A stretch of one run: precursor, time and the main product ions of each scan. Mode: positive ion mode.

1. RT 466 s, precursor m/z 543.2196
- MAIN PEAKS (15-100%): 540.391,541.399,540.871,234.957,132.017,134.918,355.105,162.943,207.068,224.006,283.266,292.961,329.103,112.046,182.946,200.855,207.025,275.060

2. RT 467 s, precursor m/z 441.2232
- MAIN PEAKS (15-100%): 226.977,313.274,438.241,438.521,162.910,439.237,398.699,439.371,166.904,433.670,340.321,242.914

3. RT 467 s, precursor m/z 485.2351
- MAIN PEAKS (15-100%): 480.481,128.957,294.134,315.200,355.942,297.173,223.089,298.942,171.057,264.187,359.239,400.298,225.205,399.307,404.738,265.191,302.009,228.942

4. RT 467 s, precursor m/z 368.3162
- MAIN PEAKS (15-100%): 122.100,211.085,258.185,117.884,325.229,343.751,324.325,170.183
- OTHER PEAKS (0-15%): 172.162

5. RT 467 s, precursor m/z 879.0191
- MAIN PEAKS (15-100%): 471.104,172.115,473.102,472.105,474.106,116.053
- OTHER PEAKS (0-15%): 286.034,173.117,158.965,226.956,268.029,174.110,288.036,475.104,537.390,472.170,447.152,544.897

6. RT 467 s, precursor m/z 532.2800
- MAIN PEAKS (15-100%): 143.018,162.027,142.936,421.240,105.012,115.022,123.110,530.484,363.833,530.426,144.020,331.160,447.266,223.072,293.111,242.062,529.357,530.373

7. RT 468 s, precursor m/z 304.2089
- MAIN PEAKS (15-100%): 212.239,134.951,276.163,213.241
- OTHER PEAKS (0-15%): 185.223,117.028,284.327

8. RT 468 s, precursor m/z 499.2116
- MAIN PEAKS (15-100%): 158.965,195.058,496.324,116.055,497.319,327.977,226.968,491.829,470.310,154.083,457.208,217.912,237.124,268.008,466.098,353.109,497.100,455.354

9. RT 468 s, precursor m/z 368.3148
- MAIN PEAKS (15-100%): 324.322,239.847,186.056,158.911,160.110,157.022,350.835,353.382
- OTHER PEAKS (0-15%): 295.970,287.818,294.322,357.390

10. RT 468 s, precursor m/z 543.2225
- MAIN PEAKS (15-100%): 280.936,374.233,538.961,254.060,540.405,541.450,120.005,277.159,329.108,540.307,331.120,540.844,200.874,210.043,273.039,404.158,209.078,197.056

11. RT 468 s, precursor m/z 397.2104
- MAIN PEAKS (15-100%): 357.149,211.928,301.066,311.298,168.064,184.888,117.858,312.165,325.053,340.141,395.166,300.172,341.736,144.169
- OTHER PEAKS (0-15%): 266.944,360.217

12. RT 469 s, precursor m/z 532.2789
- MAIN PEAKS (15-100%): 143.015,529.384,115.021,323.161,117.019,495.362,133.032,385.731,530.405,476.098,144.023,159.971,161.020,415.767,184.887,282.302,492.562,529.687

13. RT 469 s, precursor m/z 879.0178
- MAIN PEAKS (15-100%): 471.104,473.099,172.114,472.104,116.053,128.143
- OTHER PEAKS (0-15%): 226.949,474.103,158.968,173.118,537.401,362.737,475.093,286.041,252.873,574.048,476.968,617.836

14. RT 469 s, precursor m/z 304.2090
- MAIN PEAKS (15-100%): 212.239,272.113,265.152,248.737
- OTHER PEAKS (0-15%): 210.077

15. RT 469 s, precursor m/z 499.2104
- MAIN PEAKS (15-100%): 194.953,158.965,197.146,365.114,121.973,158.933,461.324,153.015,436.377,369.214,406.731,420.007
- OTHER PEAKS (0-15%): 314.273

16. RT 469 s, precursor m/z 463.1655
- MAIN PEAKS (15-100%): 106.948,133.078,281.049,180.945,395.328,397.329,403.226,351.186,363.658,240.050,461.341,238.213,225.050

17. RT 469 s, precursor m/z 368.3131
- MAIN PEAKS (15-100%): 349.242,144.087,179.208,209.098,301.204,296.100,277.995,255.216,352.194,324.311,365.723,350.366,266.996,116.959

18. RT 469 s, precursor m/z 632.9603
- MAIN PEAKS (15-100%): 631.431,225.056,226.948,158.963,184.877,242.936,164.936,405.147,280.166,379.204,268.993,281.263,337.181,216.148,630.370,359.077,450.390,248.957

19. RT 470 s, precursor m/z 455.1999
- MAIN PEAKS (15-100%): 413.259,436.323,316.307,247.236,269.264,453.153,170.948,409.316,453.314,126.129,452.204,255.299

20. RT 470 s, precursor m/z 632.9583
- MAIN PEAKS (15-100%): 631.443,109.066,256.984,629.761,598.389,461.298,626.160,460.256,118.085,202.990,631.356,596.402,158.963,136.007,628.563,226.953,241.155,271.142

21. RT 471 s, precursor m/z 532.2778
- MAIN PEAKS (15-100%): 530.417,529.373,143.014,115.026,140.069,226.111,515.400,273.184,234.989,246.801,265.145,490.317,270.972,177.123,195.067,366.012,483.352,123.119

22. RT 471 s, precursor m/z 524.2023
- MAIN PEAKS (15-100%): 522.600,156.950,252.869,186.053,312.222,283.275,311.283,182.890,268.298,250.164,124.132,184.889,250.866,232.115,186.887,170.106,177.112,320.865

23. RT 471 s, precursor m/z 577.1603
- MAIN PEAKS (15-100%): 240.954,110.106,143.019,222.944,574.425,242.951,116.018,225.961,431.154,519.222,575.398,575.599,540.349,224.936,537.216,167.067,151.900,284.252

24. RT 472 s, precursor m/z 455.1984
- MAIN PEAKS (15-100%): 303.000,116.050,251.131,453.331,144.042,184.882,140.147,187.920,356.067,315.155,338.719,452.531,340.879,182.888,371.800,339.232,447.995,453.412

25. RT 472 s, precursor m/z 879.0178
- MAIN PEAKS (15-100%): 471.103,473.102,172.112,472.109,270.019,365.128,158.961,669.507
- OTHER PEAKS (0-15%): 877.509,174.112,268.070,282.747,473.843,286.034,243.948,538.386,538.421,116.052

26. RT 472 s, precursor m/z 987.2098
- MAIN PEAKS (15-100%): 471.102,473.100,172.114,116.053,472.105
- OTHER PEAKS (0-15%): 375.778,474.100,174.135,232.063,473.462,468.818,475.231,268.967,463.503,101.959,303.142,265.962,412.835

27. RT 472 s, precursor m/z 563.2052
- MAIN PEAKS (15-100%): 561.394,324.107,475.335,158.969,560.376,263.069,529.317,532.370,184.884,357.154,255.293,275.862,256.143,392.216,507.180,236.986,281.290,560.817

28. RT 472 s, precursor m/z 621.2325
- MAIN PEAKS (15-100%): 240.961,537.396,619.412,579.329,538.397,578.317,619.396,188.945,242.958,312.894,140.083,168.942,243.958,367.194,411.149,109.085,222.941,303.922

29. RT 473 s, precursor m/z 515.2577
- MAIN PEAKS (15-100%): 143.018,115.021,145.017,184.890,123.099,175.081,105.001,161.936,133.037,120.020,118.876,185.882,506.266,162.963,402.124,163.024,430.311,158.961

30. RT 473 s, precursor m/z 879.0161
- MAIN PEAKS (15-100%): 471.102,473.102,172.114,472.101,158.961
- OTHER PEAKS (0-15%): 226.950,474.104,537.398,475.097,286.031,277.325,431.311,128.106,367.248,128.161,135.004,267.081,728.936

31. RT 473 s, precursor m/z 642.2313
- MAIN PEAKS (15-100%): 283.265,391.304,121.014,137.010,311.290,255.231,639.395,374.290,199.101,606.437,241.109,184.891,166.088,153.007,156.985,171.012,123.992,293.206

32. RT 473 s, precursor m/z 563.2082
- MAIN PEAKS (15-100%): 561.393,352.840,448.302,309.716,560.453,310.322,318.165,345.137,504.328,539.026,369.206,371.170,329.220,561.438,129.994,159.200,158.961,560.180

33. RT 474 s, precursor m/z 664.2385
- MAIN PEAKS (15-100%): 311.303,145.078,661.453,252.867,283.258,133.082,662.483,166.090,388.131,242.855,496.271,634.410,373.275,647.444,280.276,137.009,282.282,662.382

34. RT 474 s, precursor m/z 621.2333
- MAIN PEAKS (15-100%): 240.956,619.421,538.395,579.338,537.447,559.808,577.337,578.327,602.454,411.158,371.164,178.944,279.696,158.851,158.964,97.097,247.135,286.312

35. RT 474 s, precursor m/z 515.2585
- MAIN PEAKS (15-100%): 143.016,141.142,117.030,132.990,158.964,116.050,116.033,96.015,449.162,473.102,324.250,115.023,366.911,181.078,236.832,174.113,345.181,425.806

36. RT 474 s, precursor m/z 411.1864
- MAIN PEAKS (15-100%): 149.133,148.097,115.070,305.294,343.132,371.159,116.055,202.115,208.120,248.997,253.103,263.001,349.186

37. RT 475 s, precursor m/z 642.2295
- MAIN PEAKS (15-100%): 283.263,137.010,121.013,301.209,639.402,392.309,537.401,302.037,256.130,565.975,262.140,625.996,172.118,620.724,118.997,606.883,371.166,477.310

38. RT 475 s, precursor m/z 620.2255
- MAIN PEAKS (15-100%): 240.956,617.459,537.392,242.958,577.333,410.146,537.424,182.939,166.093,579.330,197.974,142.938,180.107,125.099,109.101,133.084,229.038,375.192

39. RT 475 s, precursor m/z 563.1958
- MAIN PEAKS (15-100%): 561.394,197.077,487.926,103.057,312.303,517.301,219.006,180.072,219.062,448.267,558.537,151.123,319.227,369.225,339.092,271.106,519.335,341.254

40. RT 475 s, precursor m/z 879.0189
- MAIN PEAKS (15-100%): 172.116,471.105,472.111,158.962,473.105,474.104,365.137,366.136,537.401,116.053,286.044,226.946,250.854,367.209,475.116,753.416,265.745,612.805

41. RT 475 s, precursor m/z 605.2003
- MAIN PEAKS (15-100%): 537.398,538.386,539.391,603.408,363.298,502.181,413.300,459.287,538.436,226.957,158.961,603.460,543.374,283.283,347.733,214.995,410.654,161.091

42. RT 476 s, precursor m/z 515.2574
- MAIN PEAKS (15-100%): 143.016,314.208,158.965,429.296,119.844,115.021,299.060,116.048,133.036,129.962,230.804,135.006,172.111,116.022,145.018,360.311,184.888,470.349

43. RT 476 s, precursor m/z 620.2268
- MAIN PEAKS (15-100%): 242.951,240.962,576.392,599.029,398.965,423.219,241.956,563.355,618.358,484.328,243.948,337.375,134.094,200.863,430.303,521.265,569.950,617.871

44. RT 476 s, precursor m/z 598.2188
- MAIN PEAKS (15-100%): 595.377,178.997,312.332,269.084,496.892,506.382,283.048,287.141,572.318,315.172,427.253,567.866,329.242,387.367,572.352,133.087,365.215,433.007

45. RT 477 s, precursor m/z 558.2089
- MAIN PEAKS (15-100%): 500.349,318.133,237.163,383.682,446.246,447.247,236.138,237.131,175.073,181.121,194.978,316.106,408.917,150.124,418.251,387.242,478.533,496.763

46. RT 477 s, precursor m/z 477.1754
- MAIN PEAKS (15-100%): 365.191,153.054,172.120,475.319,305.172,116.048,290.880,309.135,204.077,253.067,174.114,281.300,304.165,267.162,474.333,125.054,171.062,388.285

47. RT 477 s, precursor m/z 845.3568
- MAIN PEAKS (15-100%): 785.588,217.084,842.639,279.081,449.215,673.461,786.607,537.397,471.096,297.105,733.489,427.233,450.226,435.205,721.802,448.328,731.518,173.061

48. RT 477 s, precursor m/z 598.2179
- MAIN PEAKS (15-100%): 393.336,482.530,217.002,158.965,144.073,506.382,283.075,157.007,329.247,505.353,523.289,577.057,151.070,179.999,228.997,153.999,330.241,347.292

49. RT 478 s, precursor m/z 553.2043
- MAIN PEAKS (15-100%): 298.341,550.622,313.172,495.252,366.260,225.068,551.625,162.129,551.352,179.104,533.022,329.236,133.048,246.104,465.261,371.190,520.270,316.290

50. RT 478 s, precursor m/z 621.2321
- MAIN PEAKS (15-100%): 311.293,409.139,537.394,619.425,619.385,603.603,619.328,329.240,538.417,237.145,500.345,605.492,226.953,380.861,576.385,227.913,503.096,578.319

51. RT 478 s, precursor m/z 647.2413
- MAIN PEAKS (15-100%): 280.157,153.003,165.056,603.406,474.290,302.131,645.429,303.131,103.098,171.117,365.171,526.367,172.118,154.999,284.698,223.091,614.378,362.177

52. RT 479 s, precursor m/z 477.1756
- MAIN PEAKS (15-100%): 153.055,125.062,366.195,365.188,154.060,116.050,174.114,221.138,307.119,371.169,117.055,305.180,118.051,429.272,475.320,365.236,126.064,184.901

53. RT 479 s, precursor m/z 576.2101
- MAIN PEAKS (15-100%): 144.076,573.401,344.801,363.174,296.296,570.323,574.434,439.272,574.349,409.147,526.746,287.152,541.344,240.962,344.232,387.215,563.852,107.012

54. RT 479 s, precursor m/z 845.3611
- MAIN PEAKS (15-100%): 279.090,843.651,673.465,786.576,561.353,563.342,226.947,449.216,537.396,233.074,215.080,560.487,360.036,733.489,251.089,261.076,222.154,618.404

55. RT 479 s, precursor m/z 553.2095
- MAIN PEAKS (15-100%): 551.349,550.626,367.812,551.622,177.120,546.027,283.256,311.291,527.962,288.289,551.412,390.303,522.725,200.102,425.294,550.363,185.083,298.341

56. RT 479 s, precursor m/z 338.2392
- MAIN PEAKS (15-100%): 256.270,97.109,135.113,184.888,109.100,134.078,107.088,135.004,139.117,163.139,325.165,267.208,95.085
- OTHER PEAKS (0-15%): 111.056

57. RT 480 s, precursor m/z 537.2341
- MAIN PEAKS (15-100%): 312.781,129.987,239.024,184.888,384.993,537.235,487.338,535.432,144.078,165.125,325.700,397.790,135.108,451.853,297.276,491.521,297.197,371.144

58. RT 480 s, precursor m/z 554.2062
- MAIN PEAKS (15-100%): 546.110,539.794,133.088,433.198,552.286,528.593,528.932,223.893,293.708,184.894,347.162,174.132,348.187,375.200,499.371,551.385,552.420,188.103

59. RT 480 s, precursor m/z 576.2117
- MAIN PEAKS (15-100%): 371.186,122.063,337.661,242.973,172.113,191.101,197.966,301.104,186.078,296.135,333.047,371.152,233.923,282.135,375.165,168.940,497.292,574.106

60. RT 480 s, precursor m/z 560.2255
- MAIN PEAKS (15-100%): 254.142,236.126,388.246,477.407,190.130,525.249,181.124,305.181,387.975,497.336,501.379,195.813,107.045,304.172,557.339,276.127,557.420,222.798

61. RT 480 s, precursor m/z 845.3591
- MAIN PEAKS (15-100%): 673.466,279.086,235.094,786.575,843.647,785.587,232.898,152.030,189.087,439.171,562.339,771.049,184.890,216.922,297.102,192.126,537.309,216.867

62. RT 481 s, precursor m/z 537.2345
- MAIN PEAKS (15-100%): 129.988,371.149,495.309,227.139,379.782,301.208,184.884,197.979,218.162,447.485,452.462,310.806,535.313,176.102,466.244,497.262,156.106,318.769

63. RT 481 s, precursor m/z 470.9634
- MAIN PEAKS (15-100%): 172.116,116.054,129.985,173.115,128.143
- OTHER PEAKS (0-15%): 153.052,159.921,118.061,233.199,297.046,288.034,162.907,278.081,336.805,235.038,125.061,279.141,174.114

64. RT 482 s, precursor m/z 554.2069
- MAIN PEAKS (15-100%): 391.281,115.117,526.481,380.954,551.631,442.798,548.335,550.615,551.350,552.377,190.123,144.075,197.182,201.078,250.139,330.190,391.330,532.329

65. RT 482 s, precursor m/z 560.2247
- MAIN PEAKS (15-100%): 500.383,139.109,261.158,451.248,557.446,182.129,346.784,161.116,272.336,501.341,217.105,425.322,448.273,501.405,449.166,219.932,388.265,441.501

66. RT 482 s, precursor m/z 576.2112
- MAIN PEAKS (15-100%): 371.156,532.361,574.423,573.425,447.308,553.975,137.056,240.951,574.497,333.184,500.358,557.395,525.340,533.362,439.146,339.250,184.901,228.960

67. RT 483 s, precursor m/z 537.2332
- MAIN PEAKS (15-100%): 495.286,282.285,136.095,535.317,249.858,329.236,476.784,333.202,510.339,318.797,129.980,287.111,369.192,535.358,223.125,226.874,496.319,287.141

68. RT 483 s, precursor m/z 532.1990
- MAIN PEAKS (15-100%): 529.415,363.837,421.243,172.136,188.059,426.821,367.727,205.150,105.008,140.146,429.283,379.138,344.759,132.983,507.273,117.094,329.254,530.388

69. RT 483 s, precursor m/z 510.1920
- MAIN PEAKS (15-100%): 116.050,413.271,327.145,474.562,226.180,506.802,277.792,456.055,468.817,285.296,288.083,333.176,155.063,122.094,345.110,421.227,217.104,233.074

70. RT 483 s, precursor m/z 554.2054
- MAIN PEAKS (15-100%): 158.962,551.620,550.621,391.270,551.410,552.360,129.996,551.583,552.626,161.109,515.098,551.330,551.360,144.070,552.395,115.960,155.016,515.433

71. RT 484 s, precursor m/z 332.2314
- MAIN PEAKS (15-100%): 240.267,240.062,295.128,241.266,284.110,316.183,240.787,315.179
- OTHER PEAKS (0-15%): 240.982

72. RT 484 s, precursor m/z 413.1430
- MAIN PEAKS (15-100%): 189.017,301.142,253.952,302.163,137.007,172.010,184.895,262.327,185.904,251.021,100.970,148.817,302.134,203.018,356.201,171.004,236.967,246.972

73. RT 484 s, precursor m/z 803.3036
- MAIN PEAKS (15-100%): 413.264,414.269
- OTHER PEAKS (0-15%): 301.138,189.016,415.267,302.142

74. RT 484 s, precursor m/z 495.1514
- MAIN PEAKS (15-100%): 184.887,371.435,493.301,493.209,158.971,287.013,278.170,352.096,353.262,329.211,206.075,202.041,215.202,414.247,493.432,359.156,383.136,474.237

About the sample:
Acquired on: maXis
Run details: method: Bruker maXis qTOF, positive ESI, C18 reversed phase LC-MS/MS; run type: standard
Project: NIH Natural Products Library
Accession: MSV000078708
